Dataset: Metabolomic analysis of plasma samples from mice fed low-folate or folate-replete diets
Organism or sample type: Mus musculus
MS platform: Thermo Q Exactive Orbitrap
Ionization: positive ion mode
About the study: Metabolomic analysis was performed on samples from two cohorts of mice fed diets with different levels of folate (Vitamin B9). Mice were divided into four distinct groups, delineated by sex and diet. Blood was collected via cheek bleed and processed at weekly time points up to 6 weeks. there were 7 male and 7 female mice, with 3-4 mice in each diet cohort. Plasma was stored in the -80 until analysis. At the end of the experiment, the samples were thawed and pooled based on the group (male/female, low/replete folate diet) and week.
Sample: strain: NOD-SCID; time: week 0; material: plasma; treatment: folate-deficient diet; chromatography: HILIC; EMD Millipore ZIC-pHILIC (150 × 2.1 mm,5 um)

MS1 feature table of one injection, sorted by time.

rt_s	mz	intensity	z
527	174.076	2.4e5	-
528	495.075	1.4e6	-
528	306.030	1.3e6	-
528	488.177	1.2e6	-
528	383.115	7.8e5	-
528	213.094	7.0e5	-
528	494.078	6.1e5	-
528	873.827	5.3e5	-
528	703.573	3.6e5	-
528	274.091	3.4e5	-
528	219.026	3.4e5	-
528	161.092	3.3e5	-
528	304.100	2.8e5	-
528	84.284	2.0e5	-
530	218.150	1.1e6	-
530	602.189	8.6e5	-
530	217.068	8.2e5	-
530	975.136	8.1e5	-
530	219.134	4.9e5	-
530	406.079	4.0e5	-
530	393.106	3.6e5	-
530	275.135	3.5e5	-
531	78.067	1.5e6	-
531	336.087	1.4e6	-
531	873.428	9.5e5	-
531	156.069	7.4e5	-
531	385.003	6.6e5	-
531	84.044	5.4e5	-
531	853.430	5.3e5	-
531	469.078	5.0e5	-
531	910.529	4.1e5	-
531	874.694	4.0e5	3
531	308.114	3.6e5	-
532	853.368	1.0e6	-
532	970.587	6.6e5	-
532	874.930	3.5e5	-
532	170.096	3.0e5	-
533	873.728	1.1e6	-
533	853.619	5.5e5	-
534	853.556	1.2e6	-
534	873.527	1.0e6	-
534	751.394	7.3e5	-
534	296.065	5.5e5	-
534	117.076	5.4e5	-
535	95.060	1.4e6	-
535	751.541	1.0e6	-
535	362.083	9.7e5	-
535	446.158	8.9e5	-
535	968.806	6.5e5	-
535	259.107	4.7e5	-
535	111.055	3.2e5	-
536	751.641	9.6e5	-
536	184.073	8.4e5	-
536	125.000	6.8e5	-
536	970.808	5.7e5	-
536	82.052	5.1e5	-
536	115.050	4.6e5	-
538	873.327	9.6e5	-
538	87.079	7.9e5	-
538	683.130	5.8e5	-
538	135.096	5.2e5	-
538	803.170	4.0e5	-
539	104.107	8.3e5	-
539	72.055	7.4e5	-
539	367.164	4.5e5	-
539	875.132	4.5e5	-
539	93.045	4.4e5	-
540	132.059	1.1e6	-
540	187.070	9.2e5	-
540	970.474	5.9e5	-
540	747.243	5.4e5	-
541	164.091	1.1e6	-
541	873.628	1.1e6	-
541	873.226	7.8e5	-
541	781.859	7.2e5	-
541	156.128	6.3e5	-
541	714.230	5.9e5	-
541	868.680	5.6e5	-
542	781.760	1.1e6	-
542	83.060	8.6e5	-
542	114.055	4.0e5	-
543	683.313	9.6e5	-
543	744.631	9.5e5	-
543	715.663	8.6e5	-
543	715.710	8.4e5	-
543	653.519	7.4e5	-
543	327.140	5.1e5	-
543	744.866	4.3e5	-
545	458.167	1.2e6	-
545	156.071	1.0e6	-
545	156.083	1.0e6	-
545	751.345	7.2e5	-
545	750.294	4.2e5	-
545	703.571	3.9e5	-
545	165.095	3.9e5	-
545	811.601	3.8e5	-
546	191.102	1.5e6	-
546	252.077	9.6e5	-
546	715.854	7.3e5	-
546	781.813	7.0e5	-
546	212.106	6.5e5	-
546	143.019	5.5e5	-
546	156.025	5.1e5	-
546	374.091	4.2e5	-
546	212.013	2.8e5	-
547	186.106	1.2e6	-
547	781.712	6.4e5	-
547	806.567	5.0e5	-
547	156.086	4.0e5	-
547	743.636	4.0e5	-
547	184.045	3.7e5	-
547	968.361	3.5e5	-
547	165.051	3.3e5	-
548	306.029	1.3e6	-
548	469.078	8.3e5	-
548	968.470	7.2e5	-
548	323.000	5.8e5	-
548	212.104	4.4e5	-
548	236.073	3.3e5	-
548	494.079	3.2e5	-
548	162.076	2.9e5	-
549	385.149	9.9e5	-
549	304.150	9.5e5	-
549	495.075	8.1e5	-
549	247.129	7.4e5	-
549	301.074	7.3e5	-
549	789.307	6.9e5	-
549	383.115	6.9e5	-
549	714.278	5.9e5	-
549	419.079	5.8e5	-
549	822.802	5.5e5	-
549	219.026	5.5e5	-
549	406.079	4.9e5	-
549	248.160	3.3e5	-
549	487.089	3.2e5	-
549	421.076	3.0e5	-
549	835.602	2.9e5	-
549	85.028	2.7e5	-
550	345.077	6.8e5	-
550	683.359	6.7e5	-
550	235.080	6.0e5	-
550	785.585	4.3e5	-
550	323.094	3.8e5	-
550	435.057	3.5e5	-
550	910.327	3.0e5	-
550	614.180	2.1e5	-
551	715.806	7.5e5	-
551	750.092	4.4e5	-
551	875.129	4.4e5	-
551	681.904	4.3e5	-
551	812.612	3.4e5	-
553	652.343	9.0e5	-
553	715.900	5.5e5	-
553	751.593	4.9e5	-
553	758.716	4.3e5	2
553	144.066	4.2e5	-
553	161.092	3.4e5	-
554	744.679	8.5e5	-
554	751.494	5.8e5	-
554	803.170	4.1e5	-
555	744.535	8.6e5	-
555	714.374	7.5e5	-
555	653.563	7.2e5	-
555	968.695	5.2e5	-
555	349.109	5.2e5	-
555	790.942	4.8e5	-
555	968.581	4.7e5	-
555	807.570	3.8e5	-
555	625.163	3.5e5	-
555	215.094	2.9e5	-
556	714.327	1.1e6	-
556	132.102	1.1e6	-
556	331.111	8.7e5	-
556	853.494	5.7e5	-
556	835.050	4.2e5	-
556	286.151	4.2e5	-
557	191.040	1.2e6	-
557	315.114	9.2e5	-
557	715.565	9.0e5	-
557	683.267	8.4e5	-
557	357.107	8.1e5	-
557	715.661	7.9e5	3
557	790.836	5.2e5	-
557	337.097	4.8e5	-
557	652.559	3.7e5	-
557	101.060	2.8e5	-
558	652.171	6.8e5	-
560	744.774	9.6e5	-
560	744.582	8.3e5	-
560	315.127	6.9e5	-
560	652.429	6.3e5	-
560	294.060	4.8e5	-
560	110.027	4.1e5	-
560	873.829	3.9e5	-
561	762.243	1.5e6	-
561	358.164	8.0e5	-
561	653.605	7.7e5	-
561	750.043	7.1e5	-
561	715.613	6.9e5	-
561	749.891	4.8e5	-
561	316.054	4.0e5	-
561	440.205	3.8e5	-
561	834.828	3.5e5	-
562	177.123	1.3e6	-
562	293.145	9.2e5	-
562	714.422	8.6e5	-
562	311.123	6.1e5	-
562	822.961	4.6e5	-
562	750.441	2.8e5	-
563	715.757	1.4e6	-
563	744.727	1.3e6	-
563	130.010	1.0e6	-
563	127.087	8.9e5	-
563	147.029	8.4e5	-
563	681.993	5.7e5	-
563	203.223	4.2e5	-
564	751.545	7.8e5	-
564	715.806	6.5e5	-
564	522.120	6.3e5	-
564	130.090	5.8e5	-
564	652.474	4.9e5	-
564	679.967	4.8e5	-
564	147.125	4.5e5	-
564	420.015	3.9e5	-
564	170.096	3.5e5	-
565	763.245	7.5e5	-
565	714.518	5.8e5	-
565	652.343	4.9e5	-
565	795.055	2.7e5	-
567	626.415	6.8e5	-
567	751.394	6.3e5	-
568	653.519	4.2e5	-
568	155.107	3.2e5	-
568	970.476	3.1e5	-
568	682.085	2.9e5	-
569	148.004	1.1e6	-
569	161.128	1.1e6	-
569	251.036	9.5e5	-
569	773.074	8.1e5	-
569	108.011	5.8e5	-
569	714.469	5.2e5	-
569	501.065	4.1e5	-
569	790.889	3.7e5	-
569	338.155	3.5e5	-
569	683.086	3.4e5	-
569	273.018	3.1e5	-
569	791.048	3.1e5	-
569	626.079	2.8e5	-
569	789.519	2.4e5	-
570	523.048	9.4e5	-
570	681.812	6.0e5	-
570	744.822	6.0e5	-
570	212.105	4.8e5	-
570	167.048	4.4e5	-
570	652.387	4.3e5	-
570	264.053	2.9e5	-
571	398.032	7.4e5	-
571	87.055	4.6e5	-
571	601.400	4.0e5	-
571	652.562	2.9e5	-
572	625.118	3.6e5	-
572	268.102	2.6e5	-
572	215.094	2.5e5	-
572	109.076	1.9e5	-
572	158.081	1.6e5	-
572	193.134	1.5e5	-
574	155.043	1.1e6	-
574	822.801	4.3e5	-
574	781.711	3.5e5	-
574	295.095	3.0e5	-
574	172.116	2.1e5	-
574	219.134	1.9e5	-
574	156.070	1.6e5	-
575	189.087	5.7e5	-
575	715.757	5.6e5	-
575	714.328	4.0e5	-
575	683.451	4.0e5	-
575	781.910	3.0e5	-
575	101.060	2.8e5	-
575	626.454	2.3e5	-
575	484.106	2.3e5	-
576	169.986	9.5e5	-
576	744.776	5.2e5	-
576	710.874	4.3e5	-
576	710.785	4.0e5	-
576	226.116	3.8e5	-
577	781.760	5.8e5	-
577	653.650	4.7e5	-
577	791.102	3.4e5	-
577	711.058	2.1e5	-
577	130.159	1.9e5	-
577	618.181	1.8e5	-
577	185.032	1.6e5	-
578	227.114	1.0e6	-
578	789.618	3.4e5	-
578	203.114	2.8e5	-
578	190.071	2.4e5	-
578	145.986	2.1e5	-
578	128.954	1.6e5	-
578	200.092	1.5e5	-
579	744.631	7.0e5	-
579	653.474	3.7e5	-
579	822.854	2.8e5	-
579	213.123	2.3e5	-
579	178.059	2.2e5	-
579	168.138	2.1e5	-
579	307.026	1.7e5	-
581	681.857	5.0e5	-
581	749.841	3.1e5	-
581	405.199	2.0e5	-
581	249.144	1.9e5	-
581	168.044	1.7e5	-
581	237.911	1.6e5	-
582	781.861	3.1e5	-
582	400.244	1.5e5	-
583	868.679	3.5e5	-
583	873.326	2.8e5	-
583	202.071	1.7e5	-
583	248.170	1.5e5	-
584	710.829	7.3e5	-
584	255.134	6.4e5	-
584	898.916	4.3e5	1
584	714.232	3.8e5	-
584	379.120	2.1e5	-
584	781.613	2.1e5	-
585	126.103	1.2e6	-
585	681.902	7.0e5	-
585	744.391	4.1e5	3
585	680.010	3.1e5	-
585	241.079	2.9e5	-
585	676.172	2.6e5	-
585	186.124	2.6e5	-
585	626.499	2.4e5	-
585	606.942	2.0e5	-
585	780.550	2.0e5	-
586	399.144	1.2e6	-
586	203.053	1.2e6	-
586	288.074	6.2e5	-
586	212.176	2.3e5	-
586	212.081	2.1e5	-
586	310.056	2.1e5	-
588	329.148	1.0e6	-
588	88.039	7.7e5	-
588	599.614	5.6e5	3
588	822.960	4.2e5	-
588	682.039	4.1e5	-
588	150.014	3.9e5	-
588	899.418	3.9e5	2
588	365.105	3.7e5	-
588	175.108	3.0e5	-
588	781.812	2.9e5	-
588	79.043	2.8e5	-
588	101.034	2.5e5	-
588	445.164	2.0e5	-
588	164.067	2.0e5	-
588	172.072	1.7e5	-
589	751.394	3.9e5	-
589	749.993	3.9e5	-
589	150.076	2.7e5	-
590	750.042	5.8e5	-
590	683.361	5.0e5	-
590	683.178	4.2e5	-
591	212.087	5.2e5	-
591	751.595	4.0e5	-
591	159.068	3.8e5	-
591	868.567	3.7e5	-
591	682.496	3.0e5	1
592	259.140	1.2e6	-
592	164.092	5.3e5	-
592	653.562	4.4e5	-
592	652.213	4.3e5	-
592	146.165	2.6e5	-
592	212.015	2.0e5	-
592	835.602	1.6e5	-
594	89.055	6.2e5	-
594	652.430	5.9e5	-
594	680.143	5.6e5	-
594	715.853	5.0e5	-
594	715.566	4.9e5	-
594	212.106	4.8e5	-
594	790.837	4.5e5	-
594	103.955	3.5e5	-
594	681.950	3.3e5	-
594	153.071	2.7e5	-
594	423.182	2.6e5	-
594	710.692	2.3e5	-
595	159.070	9.3e5	-
595	159.083	9.2e5	-
595	159.082	8.2e5	-
595	744.775	7.3e5	-
595	409.172	5.7e5	-
595	781.911	5.4e5	-
595	159.023	4.3e5	-
595	822.910	3.6e5	-
595	142.050	3.3e5	-
595	790.943	3.3e5	3
595	679.836	3.0e5	-
595	875.231	2.8e5	-
596	373.180	1.5e6	-
596	114.055	1.2e6	-
